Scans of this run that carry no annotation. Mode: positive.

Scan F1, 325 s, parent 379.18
<peaks>
227.1079:0.34
255.1380:0.36
269.1527:0.32
287.1292:0.32
297.1484:0.38
301.1443:0.33
315.1231:0.47
315.1589:0.58
333.1333:0.36
343.1546:0.46
347.1218:0.43
361.1278:0.50
361.1660:0.75
379.1784:1.00
</peaks>

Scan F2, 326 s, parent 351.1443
<peaks>
199.1120:0.23
203.1065:0.24
227.1071:0.22
245.1166:0.27
259.1321:0.26
273.1128:0.25
287.1278:0.36
305.1384:0.40
315.1221:0.23
315.1589:0.22
319.1252:0.22
333.1338:0.46
333.1710:0.25
351.1452:1.00
</peaks>

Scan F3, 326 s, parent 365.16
<peaks>
213.1279:0.26
227.1069:0.33
241.1223:0.36
255.1382:0.33
259.1331:0.30
273.1489:0.29
283.1327:0.27
287.1285:0.35
301.1438:0.56
319.1547:0.35
329.1386:0.36
333.1423:0.28
347.1505:0.56
365.1609:1.00
</peaks>

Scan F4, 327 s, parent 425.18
<peaks>
269.1170:0.55
283.1325:0.50
287.1275:0.58
301.1074:0.54
301.1430:0.76
315.1226:0.52
329.1385:0.69
343.1545:0.63
347.1135:0.51
347.1480:0.58
361.1651:0.75
389.1617:0.81
393.1643:0.54
407.1758:1.00
</peaks>

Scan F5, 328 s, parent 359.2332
<peaks>
85.0398:0.09
93.0699:0.08
105.0700:0.09
107.0856:0.17
122.0965:0.14
133.1013:0.20
135.0804:0.20
149.0962:0.24
161.0963:0.21
164.1071:0.17
176.1072:0.13
196.1337:0.10
205.1339:0.72
359.2342:1.00
</peaks>

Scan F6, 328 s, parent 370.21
<peaks>
89.0598:0.13
208.1195:0.93
222.1353:0.04
250.1312:0.06
275.1267:0.04
289.1426:0.06
292.1203:0.04
307.1525:0.04
317.1377:0.05
335.1108:0.04
335.1481:0.11
338.1228:0.04
353.1591:0.08
370.2075:1.00
</peaks>

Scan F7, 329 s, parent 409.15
<peaks>
257.1170:0.19
285.1148:0.20
299.1257:0.22
303.1215:0.18
327.1571:0.21
331.1157:0.22
345.1320:0.25
345.1685:0.21
363.1419:0.22
373.1664:0.22
377.1219:0.17
391.1320:0.24
391.1764:0.17
409.1451:1.00
</peaks>

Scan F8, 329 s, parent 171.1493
<peaks>
83.0857:0.12
89.0710:0.73
171.1493:1.00
</peaks>

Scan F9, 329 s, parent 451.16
<peaks>
281.1167:0.13
309.1483:0.13
327.1226:0.12
341.1391:0.14
369.1713:0.13
373.1255:0.13
387.1401:0.14
405.1486:0.15
415.1391:0.13
419.1330:0.19
433.1495:0.18
433.2015:0.13
447.3495:0.19
451.1541:1.00
</peaks>

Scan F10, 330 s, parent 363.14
<peaks>
171.1169:0.53
208.0606:0.94
257.1162:0.63
271.1342:0.55
285.1128:0.57
299.1289:0.59
299.1644:0.86
303.1273:0.59
317.1386:0.92
317.1756:0.69
327.1595:0.72
331.1264:0.78
345.1346:1.00
345.1714:0.92
</peaks>

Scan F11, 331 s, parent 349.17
<peaks>
157.1014:0.24
215.1073:0.24
229.1222:0.30
243.1379:0.33
257.1531:0.29
267.1389:0.24
271.1337:0.31
285.1487:0.49
303.1231:0.30
303.1597:0.40
313.1433:0.35
331.1190:0.30
331.1555:0.58
349.1678:1.00
</peaks>

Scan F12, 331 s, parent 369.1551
<peaks>
199.1120:0.49
203.1072:0.52
217.1230:0.52
231.1019:0.57
245.1174:0.74
259.1331:0.56
263.1273:0.55
273.1123:0.77
287.1278:0.55
291.1224:0.63
305.1379:1.00
323.1495:0.52
333.1333:0.74
351.1452:0.90
</peaks>

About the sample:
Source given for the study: environmental samples
Instrument: Q Exactive
Run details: extract: PPL solid-phase extraction, methanol elution; material: seawater dissolved organic matter; latitude and longitude as deposited: 34.85 N, 121.53 W; method: C18 reverse phase, positive ESI, Q Exactive
Title: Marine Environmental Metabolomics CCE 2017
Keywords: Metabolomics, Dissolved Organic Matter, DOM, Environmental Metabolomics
